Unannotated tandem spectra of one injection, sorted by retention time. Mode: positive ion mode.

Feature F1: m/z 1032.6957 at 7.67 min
ms2 = [
    (105.071,5),
    (109.106,5),
    (137.048,5),
    (184.071,15),
    (185.133,8),
    (191.152,4),
    (265.152,5),
    (295.125,4),
    (301.206,7),
    (352.248,4),
    (355.148,4),
    (371.198,4),
    (411.370,4),
    (445.256,4),
    (463.270,6),
    (466.277,4),
    (509.251,4),
    (573.304,4),
    (577.513,6),
    (588.348,4),
    (624.413,4),
    (625.530,4),
    (629.357,4),
    (643.375,4),
    (645.420,6),
    (663.333,5),
    (757.496,4),
    (758.512,13),
    (759.515,8),
    (778.529,5),
    (879.518,4),
    (984.653,4),
    (991.040,4),
    (1029.686,4),
    (1030.667,6),
    (1032.693,100)
]

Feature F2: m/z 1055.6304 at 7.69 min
ms2 = [
    (331.188,27),
    (333.201,18),
    (347.182,19),
    (389.229,19),
    (461.247,21),
    (541.278,20),
    (545.306,18),
    (553.310,18),
    (555.328,23),
    (573.341,20),
    (629.361,29),
    (667.375,19),
    (669.396,27),
    (681.426,22),
    (695.400,22),
    (713.430,23),
    (723.441,22),
    (735.435,19),
    (739.443,31),
    (741.423,21),
    (753.451,36),
    (755.459,19),
    (777.453,26),
    (793.474,21),
    (811.464,20),
    (833.479,23),
    (851.484,31),
    (863.533,41),
    (864.528,20),
    (879.525,20),
    (897.544,34),
    (898.539,24),
    (1009.588,25),
    (1021.626,44),
    (1022.628,25),
    (1055.627,100)
]

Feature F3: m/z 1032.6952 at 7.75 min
ms2 = [
    (758.516,4),
    (759.513,2),
    (760.535,1),
    (944.645,1),
    (945.646,1),
    (1032.697,100)
]

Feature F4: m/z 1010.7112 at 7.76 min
ms2 = [
    (99.083,6),
    (156.140,6),
    (157.131,7),
    (184.072,6),
    (213.191,9),
    (214.202,4),
    (255.170,26),
    (256.165,7),
    (268.226,6),
    (270.215,34),
    (286.228,4),
    (340.259,38),
    (368.253,100),
    (369.257,36),
    (374.287,15),
    (375.288,5),
    (439.323,12),
    (463.276,4),
    (467.323,87),
    (468.327,23),
    (469.351,9),
    (487.374,22),
    (488.372,7),
    (524.340,49),
    (525.346,20),
    (526.353,9),
    (532.376,4),
    (544.401,11),
    (585.259,5),
    (625.440,5),
    (629.376,5),
    (637.430,11),
    (638.425,7),
    (736.533,11),
    (756.555,6),
    (992.698,4)
]

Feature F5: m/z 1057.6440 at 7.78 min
ms2 = [
    (331.187,20),
    (347.181,12),
    (405.222,13),
    (445.257,12),
    (599.350,12),
    (613.367,14),
    (629.364,32),
    (630.372,13),
    (641.362,18),
    (643.379,17),
    (653.366,18),
    (681.421,13),
    (683.410,21),
    (697.424,12),
    (699.444,13),
    (707.413,15),
    (723.436,15),
    (741.448,30),
    (753.456,14),
    (777.458,12),
    (793.455,14),
    (795.502,21),
    (811.460,25),
    (812.466,15),
    (835.500,13),
    (865.535,21),
    (899.549,31),
    (900.551,12),
    (901.559,13),
    (935.561,12),
    (969.559,23),
    (970.559,12),
    (1011.604,15),
    (1023.635,15),
    (1055.633,28),
    (1057.646,100)
]

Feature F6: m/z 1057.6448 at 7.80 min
ms2 = [
    (207.100,15),
    (331.188,19),
    (389.230,18),
    (405.227,17),
    (429.226,18),
    (573.341,21),
    (589.333,40),
    (601.332,17),
    (611.357,16),
    (629.368,48),
    (630.367,22),
    (641.367,19),
    (643.383,19),
    (653.367,28),
    (667.388,16),
    (683.410,22),
    (713.420,14),
    (723.439,29),
    (724.447,15),
    (741.452,50),
    (742.461,23),
    (777.485,17),
    (795.500,21),
    (796.504,16),
    (811.461,35),
    (812.467,17),
    (835.500,16),
    (853.509,22),
    (865.541,22),
    (899.549,44),
    (900.559,27),
    (969.554,22),
    (1011.602,23),
    (1023.643,14),
    (1055.633,18),
    (1057.644,100)
]

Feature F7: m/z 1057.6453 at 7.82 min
ms2 = [
    (333.203,31),
    (347.181,20),
    (429.225,28),
    (461.249,19),
    (517.276,22),
    (571.317,23),
    (573.345,34),
    (589.328,36),
    (601.337,31),
    (611.359,24),
    (613.338,49),
    (629.366,32),
    (641.364,29),
    (653.373,25),
    (669.396,28),
    (681.433,28),
    (683.398,29),
    (697.422,19),
    (701.387,21),
    (723.430,22),
    (741.451,53),
    (742.456,21),
    (753.438,30),
    (755.468,23),
    (771.425,22),
    (793.467,20),
    (795.501,24),
    (811.468,27),
    (853.503,25),
    (865.534,23),
    (899.551,54),
    (900.557,28),
    (1011.609,32),
    (1012.615,26),
    (1023.640,22),
    (1057.636,100)
]

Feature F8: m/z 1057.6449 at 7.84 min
ms2 = [
    (429.223,19),
    (555.330,19),
    (583.364,18),
    (589.335,16),
    (611.353,16),
    (613.336,26),
    (628.371,15),
    (629.369,40),
    (643.383,29),
    (655.381,16),
    (667.393,20),
    (669.398,21),
    (670.409,18),
    (681.419,15),
    (683.420,24),
    (701.390,21),
    (713.410,17),
    (725.405,17),
    (737.427,20),
    (737.464,19),
    (739.455,22),
    (741.428,16),
    (741.453,15),
    (753.452,20),
    (793.453,16),
    (793.484,20),
    (811.475,16),
    (813.477,21),
    (853.512,28),
    (865.545,26),
    (899.555,34),
    (900.550,29),
    (901.563,18),
    (971.572,22),
    (1011.603,33),
    (1057.648,100)
]

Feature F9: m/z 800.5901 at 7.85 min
ms2 = [
    (119.088,9),
    (144.105,12),
    (184.075,75),
    (185.080,8),
    (218.140,10),
    (236.150,71),
    (237.153,10),
    (402.245,11),
    (416.263,11),
    (432.253,8),
    (456.365,13),
    (457.366,8),
    (474.379,100),
    (475.384,26),
    (476.374,9),
    (528.397,13),
    (628.476,16),
    (629.480,19),
    (637.477,9),
    (638.487,16),
    (640.480,41),
    (641.480,18),
    (650.501,8),
    (654.497,21),
    (655.490,9),
    (656.483,12),
    (666.496,15),
    (730.568,10),
    (731.577,12),
    (732.582,37),
    (733.572,16),
    (748.567,29),
    (749.584,18),
    (750.578,8),
    (766.568,9),
    (767.565,8)
]

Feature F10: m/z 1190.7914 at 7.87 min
ms2 = [
    (118.085,1),
    (156.080,1),
    (168.102,1),
    (184.068,1),
    (205.122,1),
    (217.107,1),
    (270.218,1),
    (279.162,1),
    (293.117,1),
    (338.180,1),
    (368.262,1),
    (369.235,1),
    (376.295,1),
    (396.234,1),
    (468.338,1),
    (483.257,1),
    (506.267,1),
    (524.342,2),
    (564.337,1),
    (567.357,2),
    (568.335,2),
    (591.326,1),
    (606.304,1),
    (631.462,1),
    (637.420,1),
    (638.418,1),
    (727.387,1),
    (758.513,6),
    (759.482,1),
    (759.526,3),
    (944.578,1),
    (944.665,2),
    (999.101,1),
    (1035.620,1),
    (1188.759,3),
    (1190.792,100)
]

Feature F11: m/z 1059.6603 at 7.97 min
ms2 = [
    (335.219,12),
    (389.232,13),
    (405.229,12),
    (429.223,12),
    (571.323,12),
    (573.342,14),
    (589.332,21),
    (601.337,21),
    (627.366,14),
    (629.366,16),
    (641.374,12),
    (643.383,22),
    (655.391,11),
    (667.409,12),
    (669.396,13),
    (683.420,13),
    (713.418,14),
    (723.436,13),
    (725.446,11),
    (737.426,12),
    (743.473,29),
    (744.470,11),
    (755.462,16),
    (771.432,12),
    (813.493,12),
    (855.536,12),
    (867.555,14),
    (901.564,41),
    (902.572,23),
    (939.588,13),
    (971.576,27),
    (1013.616,15),
    (1025.653,21),
    (1026.663,11),
    (1057.649,20),
    (1059.662,100)
]

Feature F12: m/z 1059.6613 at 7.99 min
ms2 = [
    (207.099,12),
    (333.205,15),
    (335.217,12),
    (405.226,12),
    (557.342,12),
    (573.343,19),
    (587.354,15),
    (589.336,26),
    (601.334,18),
    (613.335,21),
    (629.366,24),
    (643.383,20),
    (667.385,18),
    (683.436,13),
    (701.389,14),
    (723.450,12),
    (725.452,13),
    (739.474,12),
    (741.452,24),
    (743.470,25),
    (744.479,12),
    (755.479,17),
    (756.478,12),
    (795.494,12),
    (813.478,25),
    (855.522,12),
    (867.548,16),
    (883.552,14),
    (901.564,51),
    (902.568,29),
    (971.569,16),
    (972.578,14),
    (1013.626,15),
    (1025.658,14),
    (1057.648,14),
    (1059.661,100)
]

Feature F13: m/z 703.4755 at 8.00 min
ms2 = [
    (139.038,12),
    (153.053,11),
    (207.099,20),
    (209.115,12),
    (211.059,21),
    (223.131,31),
    (247.130,14),
    (263.122,24),
    (303.153,14),
    (311.143,11),
    (317.207,14),
    (323.145,13),
    (335.147,14),
    (335.182,11),
    (335.218,23),
    (351.178,20),
    (391.207,15),
    (391.243,22),
    (433.253,10),
    (445.259,16),
    (446.262,29),
    (447.267,15),
    (463.267,66),
    (464.270,20),
    (475.266,19),
    (486.300,11),
    (487.266,100),
    (488.267,31),
    (502.366,15),
    (527.298,17),
    (557.346,13),
    (558.345,11),
    (575.357,41),
    (597.380,19),
    (615.385,51),
    (616.387,13)
]

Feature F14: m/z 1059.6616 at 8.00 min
ms2 = [
    (319.153,13),
    (389.226,14),
    (405.224,18),
    (429.225,17),
    (559.324,15),
    (589.335,26),
    (601.339,26),
    (603.359,16),
    (613.334,22),
    (627.341,14),
    (629.335,14),
    (629.372,16),
    (653.371,13),
    (667.381,20),
    (683.389,18),
    (695.415,15),
    (715.441,13),
    (725.417,14),
    (739.455,20),
    (741.454,27),
    (743.470,25),
    (753.453,14),
    (758.516,22),
    (771.430,13),
    (773.440,27),
    (867.565,17),
    (883.557,16),
    (901.568,41),
    (902.567,27),
    (971.578,15),
    (1013.615,23),
    (1014.625,17),
    (1025.662,21),
    (1026.660,16),
    (1057.652,15),
    (1059.663,100)
]

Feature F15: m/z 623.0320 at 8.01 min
ms2 = [
    (287.946,4),
    (289.945,5),
    (331.952,10),
    (351.960,7),
    (353.958,4),
    (373.968,4),
    (393.969,21),
    (395.966,4),
    (413.975,12),
    (415.973,13),
    (455.990,19),
    (457.983,6),
    (475.994,23),
    (477.989,36),
    (540.006,99),
    (541.006,10),
    (558.015,33),
    (620.702,5),
    (623.032,100)
]

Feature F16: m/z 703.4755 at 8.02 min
ms2 = [
    (184.073,8),
    (207.100,26),
    (209.112,9),
    (211.058,8),
    (223.130,23),
    (247.130,10),
    (253.103,12),
    (263.124,47),
    (317.208,19),
    (322.137,15),
    (323.147,14),
    (335.145,27),
    (335.220,28),
    (373.229,9),
    (391.207,8),
    (391.244,20),
    (405.221,16),
    (407.237,23),
    (423.235,28),
    (424.237,9),
    (435.233,35),
    (445.257,13),
    (446.260,23),
    (463.266,55),
    (464.266,8),
    (475.266,14),
    (487.266,100),
    (488.270,21),
    (557.343,30),
    (558.346,12),
    (573.340,9),
    (575.354,68),
    (576.353,21),
    (577.366,10),
    (615.383,21),
    (616.384,14)
]

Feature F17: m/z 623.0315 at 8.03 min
ms2 = [
    (287.946,4),
    (289.942,7),
    (290.929,4),
    (291.937,5),
    (331.954,13),
    (333.949,5),
    (351.959,10),
    (353.954,5),
    (373.963,6),
    (393.970,24),
    (395.965,4),
    (413.976,12),
    (415.972,13),
    (455.987,18),
    (457.981,7),
    (475.994,21),
    (477.989,39),
    (478.988,6),
    (540.006,100),
    (541.009,13),
    (558.015,34),
    (559.019,5),
    (620.706,6),
    (623.032,96)
]

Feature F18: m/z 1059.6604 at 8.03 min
ms2 = [
    (333.198,14),
    (377.157,10),
    (405.228,16),
    (445.257,16),
    (475.265,9),
    (517.270,10),
    (571.326,10),
    (573.339,10),
    (587.350,10),
    (589.330,15),
    (599.352,12),
    (601.349,10),
    (603.353,13),
    (627.346,11),
    (629.367,15),
    (639.385,10),
    (657.396,12),
    (667.380,9),
    (681.419,10),
    (683.399,10),
    (713.414,13),
    (737.437,14),
    (753.468,14),
    (772.445,9),
    (795.483,11),
    (813.475,11),
    (867.569,15),
    (901.564,18),
    (971.581,15),
    (972.575,9),
    (973.568,10),
    (1013.612,13),
    (1014.621,10),
    (1025.658,20),
    (1026.652,14),
    (1059.660,100)
]

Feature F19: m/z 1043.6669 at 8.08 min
ms2 = [
    (335.217,31),
    (351.176,17),
    (389.224,18),
    (417.220,16),
    (419.232,21),
    (475.261,17),
    (485.298,20),
    (531.316,22),
    (554.350,16),
    (557.340,16),
    (571.335,16),
    (585.356,24),
    (587.329,16),
    (589.330,18),
    (599.342,26),
    (613.334,22),
    (615.463,33),
    (629.367,24),
    (651.390,17),
    (739.424,20),
    (753.443,22),
    (755.460,25),
    (771.482,16),
    (779.459,21),
    (837.509,18),
    (865.530,17),
    (865.578,16),
    (867.573,19),
    (882.575,19),
    (883.558,39),
    (955.577,18),
    (956.591,20),
    (957.590,16),
    (998.628,20),
    (1041.649,32),
    (1043.673,100)
]

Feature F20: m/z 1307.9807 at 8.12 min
ms2 = [
    (451.317,100),
    (452.321,30),
    (453.323,5),
    (469.328,23),
    (470.333,7),
    (879.647,6),
    (880.653,4)
]

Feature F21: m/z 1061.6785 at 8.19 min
ms2 = [
    (405.224,7),
    (445.259,7),
    (557.334,8),
    (571.343,9),
    (573.346,10),
    (589.335,13),
    (601.335,8),
    (603.355,14),
    (613.333,9),
    (627.378,9),
    (629.365,14),
    (630.366,8),
    (641.360,8),
    (643.384,9),
    (681.429,10),
    (715.435,9),
    (739.464,12),
    (741.463,10),
    (742.458,8),
    (743.470,10),
    (753.445,8),
    (755.471,12),
    (757.478,9),
    (771.466,8),
    (773.446,17),
    (867.556,10),
    (881.558,8),
    (899.578,9),
    (901.568,19),
    (902.570,10),
    (903.577,30),
    (933.558,14),
    (973.582,15),
    (974.581,10),
    (1059.656,19),
    (1061.676,100)
]

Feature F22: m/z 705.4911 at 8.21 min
ms2 = [
    (139.037,8),
    (153.054,7),
    (207.100,20),
    (209.114,7),
    (211.057,15),
    (223.130,17),
    (263.125,20),
    (267.122,8),
    (311.145,11),
    (319.226,7),
    (335.146,10),
    (335.218,13),
    (351.177,10),
    (375.175,7),
    (391.244,14),
    (435.268,7),
    (445.255,17),
    (446.262,16),
    (457.255,7),
    (461.251,7),
    (463.267,100),
    (464.269,22),
    (465.277,7),
    (475.266,17),
    (487.266,99),
    (488.269,22),
    (504.379,7),
    (557.347,20),
    (558.350,7),
    (575.356,54),
    (576.358,17),
    (577.366,9),
    (599.394,10),
    (617.402,63),
    (618.407,25),
    (705.490,8)
]

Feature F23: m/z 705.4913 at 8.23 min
ms2 = [
    (184.071,12),
    (207.100,44),
    (209.116,14),
    (211.058,19),
    (223.130,36),
    (253.105,19),
    (263.126,68),
    (295.149,13),
    (317.206,13),
    (322.136,29),
    (323.147,12),
    (335.145,33),
    (335.217,27),
    (391.208,12),
    (391.245,24),
    (405.222,17),
    (423.235,69),
    (424.236,16),
    (435.234,52),
    (445.253,14),
    (446.266,21),
    (463.264,98),
    (464.269,18),
    (475.269,18),
    (487.266,81),
    (488.270,27),
    (504.374,14),
    (557.344,40),
    (558.345,14),
    (559.359,18),
    (575.353,100),
    (576.359,31),
    (577.367,43),
    (578.376,12),
    (617.401,45),
    (618.406,14)
]

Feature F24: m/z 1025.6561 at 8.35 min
ms2 = [
    (333.201,25),
    (445.255,22),
    (487.265,20),
    (557.341,23),
    (573.333,19),
    (589.349,20),
    (629.366,62),
    (630.369,29),
    (653.366,23),
    (669.396,53),
    (670.398,23),
    (681.405,22),
    (683.432,23),
    (693.396,23),
    (697.426,22),
    (699.440,24),
    (709.428,33),
    (723.435,28),
    (737.455,19),
    (739.452,26),
    (741.462,28),
    (757.490,20),
    (779.474,37),
    (780.474,19),
    (781.486,41),
    (821.517,37),
    (822.527,21),
    (849.553,31),
    (867.563,52),
    (868.565,27),
    (891.519,20),
    (937.564,30),
    (939.584,38),
    (979.613,34),
    (980.616,26),
    (1025.657,100)
]

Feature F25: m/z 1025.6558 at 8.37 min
ms2 = [
    (247.130,25),
    (333.202,24),
    (335.219,19),
    (429.220,22),
    (445.252,23),
    (555.329,25),
    (611.376,21),
    (613.352,19),
    (629.366,71),
    (630.368,25),
    (641.362,29),
    (653.371,29),
    (669.399,50),
    (681.405,20),
    (683.417,22),
    (693.402,20),
    (697.430,20),
    (709.429,31),
    (721.440,36),
    (723.447,24),
    (739.438,55),
    (740.444,28),
    (741.452,26),
    (753.472,19),
    (779.479,20),
    (781.471,23),
    (793.492,24),
    (849.555,21),
    (851.501,27),
    (867.562,30),
    (868.559,22),
    (903.570,21),
    (937.562,21),
    (939.582,36),
    (979.612,38),
    (1025.661,100)
]

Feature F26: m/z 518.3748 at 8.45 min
ms2 = [
    (249.066,6),
    (305.130,31),
    (306.132,6),
    (361.193,100),
    (362.195,19),
    (363.197,3),
    (417.256,29),
    (418.259,8),
    (473.323,10),
    (474.324,3)
]

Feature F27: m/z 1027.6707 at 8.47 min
ms2 = [
    (335.222,19),
    (405.224,13),
    (445.256,18),
    (469.256,16),
    (487.263,13),
    (533.334,13),
    (539.325,13),
    (557.342,23),
    (599.357,19),
    (629.364,40),
    (630.371,15),
    (639.388,15),
    (641.378,14),
    (669.397,48),
    (670.403,17),
    (681.407,18),
    (683.429,14),
    (685.467,15),
    (693.393,26),
    (739.478,23),
    (740.479,13),
    (751.471,21),
    (757.481,20),
    (763.472,25),
    (764.475,14),
    (781.485,67),
    (782.488,35),
    (783.495,16),
    (851.500,19),
    (851.563,20),
    (869.578,36),
    (870.571,16),
    (939.582,54),
    (940.586,35),
    (941.606,14),
    (1027.667,100)
]

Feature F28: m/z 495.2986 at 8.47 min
ms2 = [
    (97.101,3),
    (135.077,2),
    (155.016,2),
    (163.114,4),
    (211.245,3),
    (212.235,3),
    (219.062,3),
    (242.291,3),
    (243.288,2),
    (257.301,3),
    (268.297,2),
    (284.289,2),
    (284.324,4),
    (296.335,3),
    (299.800,3),
    (307.215,2),
    (325.218,2),
    (340.290,3),
    (369.362,2),
    (373.240,2),
    (438.408,2),
    (451.994,2),
    (455.349,4),
    (464.290,2),
    (466.494,3),
    (478.546,2),
    (492.549,3),
    (493.343,2),
    (493.556,6),
    (495.297,100)
]

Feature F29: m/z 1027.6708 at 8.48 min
ms2 = [
    (335.217,24),
    (389.228,20),
    (405.224,20),
    (445.253,23),
    (517.283,16),
    (557.343,29),
    (587.353,17),
    (588.359,16),
    (599.354,19),
    (605.363,24),
    (613.375,16),
    (627.384,18),
    (629.367,51),
    (630.370,24),
    (657.398,19),
    (669.398,35),
    (683.443,17),
    (685.464,25),
    (699.443,16),
    (717.455,20),
    (739.476,21),
    (740.474,16),
    (741.457,17),
    (757.483,21),
    (763.474,21),
    (781.487,59),
    (782.486,30),
    (851.565,33),
    (869.577,43),
    (870.581,22),
    (893.533,16),
    (939.585,47),
    (940.582,35),
    (941.590,19),
    (981.631,20),
    (1027.675,100)
]

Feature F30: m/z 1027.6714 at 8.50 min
ms2 = [
    (335.218,15),
    (405.225,13),
    (557.337,17),
    (571.332,12),
    (573.346,16),
    (587.349,14),
    (589.336,23),
    (599.353,13),
    (612.361,14),
    (629.367,48),
    (630.370,22),
    (641.367,13),
    (643.383,14),
    (653.370,19),
    (669.396,27),
    (683.436,15),
    (723.443,24),
    (739.448,15),
    (741.457,37),
    (742.458,17),
    (757.483,16),
    (781.493,19),
    (782.492,12),
    (783.501,16),
    (823.534,13),
    (851.564,18),
    (853.513,14),
    (869.577,43),
    (870.580,20),
    (939.584,33),
    (940.584,15),
    (941.597,24),
    (981.632,19),
    (982.633,13),
    (993.672,14),
    (1027.672,100)
]

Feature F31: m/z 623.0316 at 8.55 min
ms2 = [
    (287.947,5),
    (289.943,6),
    (290.925,4),
    (291.938,4),
    (329.958,4),
    (331.952,11),
    (351.960,8),
    (353.953,4),
    (373.962,4),
    (393.970,19),
    (395.965,5),
    (413.976,13),
    (415.973,14),
    (455.987,18),
    (457.983,6),
    (475.993,21),
    (477.989,40),
    (478.981,4),
    (540.005,100),
    (541.009,12),
    (558.016,31),
    (620.706,11),
    (623.032,90)
]

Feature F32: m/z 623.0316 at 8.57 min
ms2 = [
    (247.932,3),
    (269.936,5),
    (287.945,5),
    (289.943,7),
    (290.926,4),
    (291.937,4),
    (329.958,4),
    (331.953,12),
    (333.949,5),
    (349.961,3),
    (351.960,8),
    (352.942,4),
    (353.956,5),
    (373.962,5),
    (391.974,3),
    (393.969,22),
    (395.968,5),
    (413.976,14),
    (415.971,15),
    (455.988,20),
    (457.980,8),
    (475.993,20),
    (477.989,39),
    (478.989,4),
    (540.005,100),
    (541.008,14),
    (558.016,32),
    (559.020,5),
    (620.704,13),
    (623.031,89)
]

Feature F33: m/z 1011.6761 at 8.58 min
ms2 = [
    (429.378,26),
    (485.293,20),
    (517.287,23),
    (533.339,21),
    (557.336,22),
    (589.332,25),
    (613.364,24),
    (627.374,21),
    (629.367,57),
    (668.373,21),
    (669.394,26),
    (683.457,24),
    (685.470,30),
    (723.458,40),
    (726.460,27),
    (727.478,21),
    (739.463,27),
    (740.469,21),
    (741.486,24),
    (755.462,27),
    (765.508,22),
    (779.460,20),
    (795.523,24),
    (807.532,21),
    (825.545,25),
    (851.557,33),
    (853.580,23),
    (854.571,20),
    (865.557,20),
    (884.555,20),
    (923.593,54),
    (924.591,21),
    (925.596,26),
    (965.612,20),
    (966.647,29),
    (1011.663,100)
]

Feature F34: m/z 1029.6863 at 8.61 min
ms2 = [
    (181.047,17),
    (317.208,18),
    (333.203,27),
    (335.219,33),
    (433.256,19),
    (445.253,22),
    (487.266,19),
    (501.281,17),
    (505.275,18),
    (517.285,19),
    (557.340,18),
    (571.352,19),
    (587.357,29),
    (599.356,19),
    (627.382,19),
    (629.369,34),
    (641.390,18),
    (653.398,21),
    (657.385,20),
    (669.397,31),
    (683.414,19),
    (740.480,19),
    (741.430,17),
    (753.461,18),
    (755.470,25),
    (757.486,20),
    (783.501,25),
    (795.509,24),
    (811.559,20),
    (853.507,32),
    (907.592,24),
    (909.604,22),
    (941.601,93),
    (942.602,49),
    (1027.675,42),
    (1029.688,100)
]

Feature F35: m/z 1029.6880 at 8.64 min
ms2 = [
    (335.216,17),
    (389.231,10),
    (445.254,10),
    (517.278,10),
    (557.342,11),
    (571.358,13),
    (587.355,10),
    (605.366,10),
    (613.368,12),
    (629.366,26),
    (630.365,13),
    (643.381,14),
    (669.395,23),
    (683.430,16),
    (685.462,12),
    (699.441,13),
    (717.455,11),
    (739.480,13),
    (755.482,12),
    (757.487,11),
    (781.490,22),
    (783.495,23),
    (784.503,10),
    (795.498,19),
    (796.505,11),
    (853.508,26),
    (854.509,13),
    (869.576,11),
    (871.588,19),
    (872.590,11),
    (907.592,12),
    (923.590,17),
    (941.599,93),
    (942.604,51),
    (943.608,19),
    (1029.686,100)
]

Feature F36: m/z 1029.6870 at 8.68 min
ms2 = [
    (389.229,13),
    (429.221,12),
    (557.345,16),
    (571.357,13),
    (573.339,16),
    (587.353,15),
    (589.334,41),
    (590.338,17),
    (601.332,14),
    (603.352,15),
    (613.343,12),
    (627.382,14),
    (629.365,55),
    (630.367,21),
    (643.381,23),
    (653.371,15),
    (715.440,14),
    (723.448,19),
    (739.463,16),
    (741.452,44),
    (742.459,22),
    (743.467,23),
    (755.469,26),
    (756.476,14),
    (813.477,32),
    (814.477,15),
    (867.557,12),
    (869.574,17),
    (871.591,17),
    (872.599,12),
    (901.565,38),
    (902.569,18),
    (941.598,39),
    (942.605,21),
    (943.607,17),
    (1029.685,100)
]

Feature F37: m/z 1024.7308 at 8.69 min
ms2 = [
    (95.086,47),
    (109.103,38),
    (121.102,73),
    (147.118,54),
    (161.133,44),
    (181.124,37),
    (185.128,42),
    (259.205,39),
    (261.221,43),
    (335.214,40),
    (429.243,40),
    (475.267,37),
    (485.282,37),
    (543.325,43),
    (557.345,41),
    (559.336,40),
    (573.335,47),
    (589.330,87),
    (599.351,40),
    (603.349,47),
    (613.337,48),
    (629.367,100),
    (643.386,41),
    (685.466,46),
    (723.448,49),
    (739.469,44),
    (741.458,94),
    (743.479,67),
    (755.471,73),
    (813.470,68),
    (865.551,43),
    (869.569,44),
    (901.565,84),
    (941.595,58),
    (943.598,39),
    (983.660,39)
]

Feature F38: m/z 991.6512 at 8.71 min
ms2 = [
    (247.131,30),
    (315.193,30),
    (333.205,100),
    (485.283,29),
    (501.310,33),
    (541.319,28),
    (571.364,45),
    (595.357,29),
    (613.365,33),
    (668.427,42),
    (669.403,52),
    (670.399,31),
    (707.453,28),
    (709.425,53),
    (725.463,31),
    (737.472,41),
    (749.460,66),
    (750.456,29),
    (755.468,33),
    (777.495,45),
    (778.508,42),
    (779.503,29),
    (789.498,41),
    (819.511,52),
    (820.520,40),
    (841.525,28),
    (859.531,53),
    (865.555,29),
    (875.561,28),
    (887.567,35),
    (888.588,29),
    (905.574,61),
    (906.593,49),
    (945.622,30),
    (946.609,39),
    (991.647,82)
]

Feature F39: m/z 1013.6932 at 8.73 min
ms2 = [
    (121.101,22),
    (335.207,18),
    (431.235,19),
    (503.259,23),
    (518.351,18),
    (557.339,19),
    (605.455,26),
    (617.367,18),
    (629.365,28),
    (655.406,21),
    (669.392,21),
    (681.446,17),
    (683.413,17),
    (683.465,17),
    (685.389,23),
    (725.453,24),
    (725.490,23),
    (726.458,28),
    (739.480,29),
    (741.460,31),
    (797.485,19),
    (813.523,17),
    (851.569,24),
    (853.583,28),
    (854.590,25),
    (855.602,17),
    (867.573,18),
    (869.575,19),
    (885.572,26),
    (886.588,19),
    (923.592,25),
    (924.593,21),
    (925.591,49),
    (926.604,30),
    (1011.659,43),
    (1013.689,100)
]

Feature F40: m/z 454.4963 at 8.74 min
ms2 = [
    (282.314,8),
    (300.324,100),
    (301.327,20),
    (452.518,20)
]

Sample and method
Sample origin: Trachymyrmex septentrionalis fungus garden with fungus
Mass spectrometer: maXis
Material: fungus garden
Strain: JKS1884
Method: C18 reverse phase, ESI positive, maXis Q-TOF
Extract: dichloromethane-methanol 2:1
Data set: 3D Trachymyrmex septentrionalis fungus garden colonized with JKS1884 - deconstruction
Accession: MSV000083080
